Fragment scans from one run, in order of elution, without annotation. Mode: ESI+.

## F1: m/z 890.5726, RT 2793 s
strong (>30%): 803.744 805.663 830.766 831.693 872.946
medium (5-30%): 264.165 628.697 651.735 705.837 707.762 745.743 749.737 816.618 827.713 832.830 838.817 846.706 852.843

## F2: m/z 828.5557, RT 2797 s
strong (>30%): 183.983 385.339 444.316 769.593 810.615
medium (5-30%): 562.404 643.634 645.593 687.599 741.640 767.546 768.543 785.009 811.648
weak (<5%): 411.283 544.264 633.692 785.664

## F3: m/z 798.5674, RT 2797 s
strong (>30%): 184.073
medium (5-30%): 339.289 340.292 459.247 460.251 798.563
weak (<5%): 120.966 192.003 615.494 657.509 739.486

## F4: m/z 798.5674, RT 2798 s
strong (>30%): 183.975 780.631
medium (5-30%): 459.288 460.298 599.542 657.662 739.628 762.636 764.665 781.664
weak (<5%): 558.412 578.490 639.680 737.715 739.017 740.646 779.765

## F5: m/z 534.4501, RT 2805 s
strong (>30%): 447.443 516.523 517.516 526.139
medium (5-30%): 239.251 273.241 277.185 283.319 353.262 377.441 427.318 432.511 461.461 474.404 482.955 486.592 506.618 508.709

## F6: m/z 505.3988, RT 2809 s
strong (>30%): 163.117 199.058 266.304 277.286 295.361 299.320 401.354 440.041 445.521 463.705 469.513 497.118
medium (5-30%): 203.239 380.404 443.451 459.508 484.593 497.820

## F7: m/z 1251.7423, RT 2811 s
strong (>30%): 884.835 885.833 886.814 1047.914 1048.922
medium (5-30%): 1046.917

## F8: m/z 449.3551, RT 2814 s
strong (>30%): 85.082 141.096 142.112 289.151 290.211 291.151 308.223 309.238
medium (5-30%): 99.074 100.062 143.109 149.009 307.185 431.507
weak (<5%): 149.994 151.049 430.762 438.521

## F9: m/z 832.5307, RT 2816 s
strong (>30%): 184.073 439.341
medium (5-30%): 207.998 304.167 341.304 649.516
weak (<5%): 91.054 93.069 95.085 99.044 124.999 137.059 146.982 173.079 395.316 625.517 647.498 773.502

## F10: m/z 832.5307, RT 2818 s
strong (>30%): 439.417
medium (5-30%): 184.062 304.125 341.302 477.429 485.462 562.544 580.505 625.765 626.498 634.456 640.556 647.652 691.643 742.655 745.683 773.579 814.664

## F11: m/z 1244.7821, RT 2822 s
strong (>30%): 623.537 1057.102 1138.960 1185.179 1202.951 1208.778 1226.969
medium (5-30%): 726.577 783.634 791.721 849.507 932.279 1032.142 1226.176 1227.617 1236.522

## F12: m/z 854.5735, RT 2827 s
strong (>30%): 184.073
medium (5-30%): 96.990 112.137 306.277 479.745 604.476 671.495 767.464
weak (<5%): 132.156

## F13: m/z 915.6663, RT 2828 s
strong (>30%): 286.990 469.328
medium (5-30%): 154.047 184.074 295.700 332.245 473.375 487.119 791.096 799.041
weak (<5%): 148.092 154.190 216.101 256.181 264.898 269.041 366.860 827.716

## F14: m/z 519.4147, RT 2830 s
strong (>30%): 278.140 501.557
medium (5-30%): 133.030 279.170 459.529 461.485 483.496 502.653 503.503 511.051
weak (<5%): 161.108 197.168 265.305 387.352 429.667 439.654 445.317 510.378

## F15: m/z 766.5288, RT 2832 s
strong (>30%): 625.638
medium (5-30%): 184.025 341.325
weak (<5%): 267.227 403.373 406.433 707.656 748.685

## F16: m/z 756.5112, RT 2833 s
strong (>30%): 183.980 615.670 697.667
medium (5-30%): 337.390 338.337 393.370 420.366 502.507 573.612 695.704 696.820 698.526 713.815 738.689
weak (<5%): 310.332 313.273 375.300 494.524

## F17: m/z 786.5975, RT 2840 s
strong (>30%): 183.993 601.634
medium (5-30%): 645.630 768.788

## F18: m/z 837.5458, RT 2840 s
strong (>30%): 184.073 654.527 654.613
medium (5-30%): 97.931 146.981 164.155 169.816 178.005 185.078 427.867 652.537 653.510 778.603
weak (<5%): 97.865 268.142 278.022 418.876 480.350

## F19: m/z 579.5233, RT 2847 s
strong (>30%): 239.214 240.237 265.255 266.270
medium (5-30%): 135.063 137.144 149.050 151.177 165.070 221.170 241.228 247.272 248.294 267.303 321.330 322.401 323.334 561.573

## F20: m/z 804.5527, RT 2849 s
strong (>30%): 183.970 361.274 444.333 786.628
medium (5-30%): 387.332 418.417 518.491 538.443 609.597 619.710 663.646 745.536
weak (<5%): 269.189 416.334 426.397 621.654 761.611 787.738

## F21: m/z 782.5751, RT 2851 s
strong (>30%): 184.015 641.649 723.584 764.658
medium (5-30%): 264.156 341.359 519.518 599.703
weak (<5%): 559.560 623.742 642.647 694.604 721.767 739.628

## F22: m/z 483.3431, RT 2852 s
strong (>30%): 329.319 343.225 465.520 466.527
medium (5-30%): 123.113 217.179 237.261 295.230 311.360 330.258 344.257 368.367 423.383 425.508 437.656 447.521 451.491 474.823

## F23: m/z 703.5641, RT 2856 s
strong (>30%): 184.038
medium (5-30%): 185.003 186.057 685.769
weak (<5%): 686.615

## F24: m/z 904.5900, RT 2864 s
strong (>30%): 308.950 844.852 845.960 846.698 886.591 887.900
medium (5-30%): 287.096 443.322 548.490 583.600 606.608 622.310 645.706 662.553 742.569 817.678 830.674 875.286

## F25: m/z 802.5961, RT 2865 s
strong (>30%): 184.038 784.746
medium (5-30%): 534.550 617.711 743.752 759.776 766.855 768.286 768.943
weak (<5%): 516.527 520.647 661.709 679.837 741.730 742.838 744.750 760.713 785.735

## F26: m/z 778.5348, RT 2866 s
strong (>30%): 183.957
medium (5-30%): 418.372 495.428 618.509 637.560 654.695 719.529 735.606 744.706 760.676
weak (<5%): 184.845 509.409 538.372 595.517 619.605 717.651 746.729 759.558

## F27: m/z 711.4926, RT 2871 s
strong (>30%): 392.478 393.414 652.714 693.644
medium (5-30%): 228.242 451.548 473.402 570.787 579.587 592.355 599.817 623.745 635.698 650.076 651.569 653.721 694.711 703.369

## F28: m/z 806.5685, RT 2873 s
strong (>30%): 183.985 747.590 788.589
medium (5-30%): 184.981 621.587 623.607 665.631 745.617 746.600 763.584
weak (<5%): 186.086 611.686 647.654 665.023 683.610 748.579 762.632 789.675

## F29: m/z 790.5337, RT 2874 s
strong (>30%): 399.278 520.476 605.692 649.690 772.721
medium (5-30%): 184.020 392.430 609.654 731.668 732.628 747.658 758.755 772.060
weak (<5%): 185.002 432.445 502.486 522.374 773.734

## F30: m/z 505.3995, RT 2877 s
strong (>30%): 487.544 497.024
medium (5-30%): 221.247 277.147 411.222 417.508 429.487 445.436 447.525 474.339 488.542
weak (<5%): 175.186 179.113 187.139 207.112 407.362 433.501 461.551

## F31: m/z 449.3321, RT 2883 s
strong (>30%): 141.090 142.126 289.296 290.255 291.224 309.290 431.387
medium (5-30%): 85.121 99.042 100.132 143.126 148.992 149.978 150.967 307.230 308.266 327.255 432.475

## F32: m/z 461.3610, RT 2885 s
strong (>30%): 85.058 99.060 141.035 155.099 289.121 303.153 307.203 321.244
medium (5-30%): 83.037 113.098 148.945 166.987
weak (<5%): 97.101 443.330

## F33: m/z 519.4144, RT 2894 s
strong (>30%): 165.184 179.169 181.169 279.197 281.306 457.534 459.485 461.411 473.535 502.546 511.267 513.520
medium (5-30%): 311.344 365.398 439.534 472.707 477.224 483.543

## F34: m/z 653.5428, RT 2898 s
strong (>30%): 341.356 342.386 343.318 371.398 529.664
medium (5-30%): 169.132 171.098 173.053 181.076 183.038 185.072 199.171 201.185 265.258 339.357 369.377 635.691 636.466

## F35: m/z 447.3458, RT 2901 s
strong (>30%): 141.065 289.132 307.227
medium (5-30%): 85.063 99.079 148.998
weak (<5%): 287.760

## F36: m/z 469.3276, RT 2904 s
strong (>30%): 329.187 451.448 452.466
medium (5-30%): 171.033 330.381 393.453 409.391 411.432 428.288 450.522
weak (<5%): 110.046 141.066 156.053 177.185 225.226 299.264 357.213 382.880

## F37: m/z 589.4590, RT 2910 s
strong (>30%): 531.528
medium (5-30%): 553.650 571.694
weak (<5%): 529.601 570.619 573.084

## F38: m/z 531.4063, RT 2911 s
strong (>30%): 273.159 345.218 513.437
medium (5-30%): 111.042 291.171
weak (<5%): 125.012 167.103 185.107

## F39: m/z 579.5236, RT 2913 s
strong (>30%): 239.208 240.226 265.247 266.237 322.324 504.587
medium (5-30%): 123.069 135.033 137.053 149.065 151.089 163.105 165.102 221.193 247.223 248.220 267.214 321.315

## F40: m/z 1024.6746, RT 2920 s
strong (>30%): 520.564 1006.769
medium (5-30%): 538.641 682.685 844.728 862.764 966.746
weak (<5%): 924.597 1007.579

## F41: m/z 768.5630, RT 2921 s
strong (>30%): 184.018 627.688
medium (5-30%): 185.081 361.392 375.300 376.348 544.590 545.544 668.503 750.675
weak (<5%): 185.984 377.295 475.473 476.540 500.466 626.729 709.646 751.728

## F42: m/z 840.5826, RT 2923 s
strong (>30%): 544.392 570.462 808.681
medium (5-30%): 183.965 583.542 655.718 822.774
weak (<5%): 258.104 480.354 526.383 740.788 782.621

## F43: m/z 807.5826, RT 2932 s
strong (>30%): 183.998
medium (5-30%): 185.021 186.128 231.074 577.670 747.641 788.772 789.754
weak (<5%): 622.767 623.835 665.697 666.649 748.653

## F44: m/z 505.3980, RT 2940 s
strong (>30%): 487.509
medium (5-30%): 221.093 241.273 243.146 277.286 317.313 404.351 417.340 445.442 447.502 461.281 469.512 486.726 488.526
weak (<5%): 177.170 217.215 433.211 472.513

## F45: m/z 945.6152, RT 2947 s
strong (>30%): 319.193 627.703
medium (5-30%): 522.349 628.907 641.292 651.945 763.843 926.918 927.825
weak (<5%): 396.258 566.644 577.560 657.012 701.535 773.826 869.981 885.740 912.518

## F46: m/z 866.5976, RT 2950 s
strong (>30%): 258.045 570.504 609.680 652.698 808.652 848.660
medium (5-30%): 184.015 568.549 569.445 622.466 651.716 662.642 681.821 683.486 736.019 765.673 768.773 834.737

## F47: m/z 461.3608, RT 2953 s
strong (>30%): 85.058 99.050 141.056 155.068 289.118 303.127 307.193
medium (5-30%): 113.125 148.964 321.226 443.528
weak (<5%): 83.101 429.448

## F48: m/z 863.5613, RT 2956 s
strong (>30%): 603.706
medium (5-30%): 579.402 583.489 652.701 678.770 751.846 804.826 805.738 845.927 846.899
weak (<5%): 481.464 584.696 611.548 636.986 650.913 744.947 818.655 831.830

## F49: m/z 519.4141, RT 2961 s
strong (>30%): 501.423
medium (5-30%): 111.024 151.138 457.426 459.528 460.564 461.516 474.497 502.399 503.229
weak (<5%): 281.344 343.378 385.446 392.233 425.482 443.394 475.408 487.386

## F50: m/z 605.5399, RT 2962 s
strong (>30%): 263.309 264.231 265.259 267.320 268.242 319.298 320.313 321.292 530.638 531.673 587.573
medium (5-30%): 135.082 163.072 175.101 245.228 249.218 250.192 548.690

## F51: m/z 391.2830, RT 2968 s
strong (>30%): 148.991 279.161
medium (5-30%): 71.097 113.068 166.969 261.095
weak (<5%): 373.376

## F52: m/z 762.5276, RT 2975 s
strong (>30%): 577.606
medium (5-30%): 183.999 621.567

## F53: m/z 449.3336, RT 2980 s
strong (>30%): 85.119 141.067 142.129 289.182 290.188 291.228 431.446
medium (5-30%): 86.081 99.039 100.137 143.093 148.991 150.016 261.252 307.268 308.204 309.302 389.391

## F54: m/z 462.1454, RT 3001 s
strong (>30%): 342.018 359.028 360.028
medium (5-30%): 149.045 150.045 167.055 223.063 341.017 430.088
weak (<5%): 147.065 198.011 224.063 225.041 226.043 233.784 246.846 347.337 438.145

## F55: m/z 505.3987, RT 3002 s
strong (>30%): 487.484
medium (5-30%): 229.199 238.211 313.237 409.498 429.353 445.510 447.434 473.365 488.385 489.818 496.911
weak (<5%): 163.080 195.140 372.775 379.236 386.317 395.433

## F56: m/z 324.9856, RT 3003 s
strong (>30%): 179.200 289.317 297.265
medium (5-30%): 121.134 123.092 125.021 129.017 152.149 180.110 194.172 205.253 213.982 216.250 247.281 253.238 265.197 267.272 283.275

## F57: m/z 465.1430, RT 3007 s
strong (>30%): 343.014 344.016 361.025 362.026 432.086
medium (5-30%): 90.100 110.953 149.045 150.044 151.042 192.818 225.062 304.039 314.663 336.085 342.018 360.029

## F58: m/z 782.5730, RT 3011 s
strong (>30%): 184.010 641.611
medium (5-30%): 184.993 344.221 439.426 723.624 764.690
weak (<5%): 186.009 599.619 722.695 739.666

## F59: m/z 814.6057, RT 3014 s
strong (>30%): 629.700 756.716
medium (5-30%): 184.037 544.467 627.693 628.722 673.641
weak (<5%): 603.782 716.632 755.720 796.828

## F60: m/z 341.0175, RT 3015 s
strong (>30%): 324.966
medium (5-30%): 95.065 97.093 109.071 123.053 281.224 299.328 322.310 326.074 327.115
weak (<5%): 81.108 137.092 151.105 153.084 235.121 266.183 295.270 323.328

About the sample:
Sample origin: Papio anubis
Acquired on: LTQ Orbitrap Velos (Thermo Scientific)
Sample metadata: material: fetal cardiac tissue
Dataset: MetaboLights MTBLS426 - GNPS Sexual dimorphism in the fetal cardiac response to maternal nutrient restriction.
Accession: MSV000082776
